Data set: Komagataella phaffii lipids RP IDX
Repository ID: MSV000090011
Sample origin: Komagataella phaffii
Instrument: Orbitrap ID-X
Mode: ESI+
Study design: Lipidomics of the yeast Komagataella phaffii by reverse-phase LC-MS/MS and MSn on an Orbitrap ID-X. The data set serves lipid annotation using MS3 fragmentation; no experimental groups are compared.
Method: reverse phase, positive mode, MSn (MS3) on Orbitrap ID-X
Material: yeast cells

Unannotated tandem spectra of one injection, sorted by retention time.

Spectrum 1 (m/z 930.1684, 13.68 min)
149.016, 39.6 / 269.124, 55.8 / 290.886, 72.1 / 362.755, 61.3 / 387.337, 37.5 / 437.004, 39.4 / 441.100, 47.0 / 493.040, 45.8 / 494.240, 56.3 / 501.077, 51.0 / 554.003, 40.8 / 608.969, 57.2 / 786.293, 100.0 / 815.745, 41.3

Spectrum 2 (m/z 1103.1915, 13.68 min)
148.975, 82.9 / 167.120, 31.0 / 221.059, 51.0 / 225.176, 30.2 / 239.027, 45.5 / 670.973, 30.0 / 730.956, 34.0 / 805.033, 57.2 / 818.068, 33.7 / 818.973, 27.0 / 892.106, 35.9 / 893.027, 100.0 / 981.056, 87.9 / 981.496, 30.2

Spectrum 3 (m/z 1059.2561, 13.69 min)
149.098, 63.1 / 221.054, 80.3 / 223.191, 26.1 / 341.191, 26.4 / 535.017, 25.4 / 596.124, 24.5 / 596.887, 33.1 / 669.948, 80.9 / 670.974, 100.0 / 744.958, 51.6 / 757.981, 23.3 / 833.058, 81.1 / 846.893, 45.1 / 921.187, 34.4

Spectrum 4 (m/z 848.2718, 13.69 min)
91.057, 20.3 / 149.045, 10.3 / 167.055, 15.7 / 223.063, 15.8 / 225.043, 18.5 / 268.978, 7.6 / 281.051, 10.1 / 285.009, 89.7 / 299.062, 69.8 / 303.020, 5.7 / 341.018, 12.7 / 344.976, 5.8 / 355.070, 100.0 / 359.028, 91.2

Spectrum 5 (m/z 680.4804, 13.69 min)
439.111, 1.5 / 439.501, 1.3 / 494.962, 3.1 / 495.341, 48.5 / 496.293, 2.6 / 497.130, 1.3 / 551.358, 59.0 / 552.142, 3.4 / 606.310, 1.5 / 607.473, 58.0 / 608.261, 2.8 / 663.131, 6.5 / 663.531, 100.0 / 664.542, 3.6

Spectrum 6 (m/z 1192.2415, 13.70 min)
221.089, 49.5 / 461.904, 38.2 / 594.870, 41.1 / 595.970, 30.3 / 669.952, 47.5 / 683.125, 31.6 / 728.906, 40.0 / 729.757, 58.3 / 802.866, 30.3 / 804.006, 36.9 / 818.015, 53.2 / 891.993, 100.0 / 906.039, 64.2 / 980.069, 80.3

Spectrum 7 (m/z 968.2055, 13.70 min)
149.029, 36.4 / 223.047, 27.4 / 224.917, 27.8 / 281.077, 25.4 / 299.087, 25.0 / 355.042, 100.0 / 358.913, 39.1 / 371.048, 38.6 / 400.936, 24.6 / 415.135, 69.8 / 475.011, 38.4 / 595.039, 34.7 / 668.990, 91.7 / 757.079, 28.3

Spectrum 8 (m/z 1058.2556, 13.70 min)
148.986, 72.4 / 221.084, 86.1 / 222.044, 35.4 / 225.033, 34.5 / 239.070, 36.6 / 355.075, 27.3 / 534.927, 33.1 / 536.018, 62.2 / 669.005, 43.3 / 669.932, 100.0 / 744.013, 64.0 / 757.990, 31.7 / 832.086, 27.3 / 846.185, 40.2

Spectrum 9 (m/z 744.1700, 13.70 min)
149.119, 56.4 / 221.000, 44.5 / 299.212, 26.9 / 313.377, 23.1 / 355.025, 68.8 / 400.936, 83.7 / 415.052, 32.1 / 418.920, 41.3 / 461.152, 19.9 / 489.087, 100.0 / 534.970, 45.8 / 603.476, 20.1 / 623.025, 56.9 / 711.223, 27.5

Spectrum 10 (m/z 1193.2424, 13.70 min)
149.013, 45.3 / 238.990, 30.5 / 670.935, 36.1 / 717.025, 27.6 / 729.047, 27.1 / 730.891, 61.1 / 744.918, 43.8 / 802.881, 27.0 / 805.021, 43.7 / 818.980, 66.8 / 892.043, 32.9 / 893.039, 100.0 / 907.113, 39.4 / 981.155, 64.4

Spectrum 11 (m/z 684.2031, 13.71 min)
221.035, 16.1 / 225.063, 12.8 / 281.120, 7.4 / 285.009, 14.1 / 295.027, 10.1 / 299.051, 30.6 / 341.068, 9.9 / 355.005, 100.0 / 358.868, 9.0 / 359.284, 7.3 / 415.106, 9.2 / 429.065, 40.2 / 615.398, 14.4 / 616.481, 22.9

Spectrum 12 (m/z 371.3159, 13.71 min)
71.029, 10.3 / 73.087, 7.0 / 101.086, 33.0 / 111.145, 82.8 / 129.010, 100.0 / 146.141, 5.4 / 147.057, 52.5 / 167.160, 3.9 / 235.126, 3.6 / 241.052, 3.3 / 284.878, 5.7 / 325.988, 3.2 / 336.376, 3.2 / 355.090, 16.1
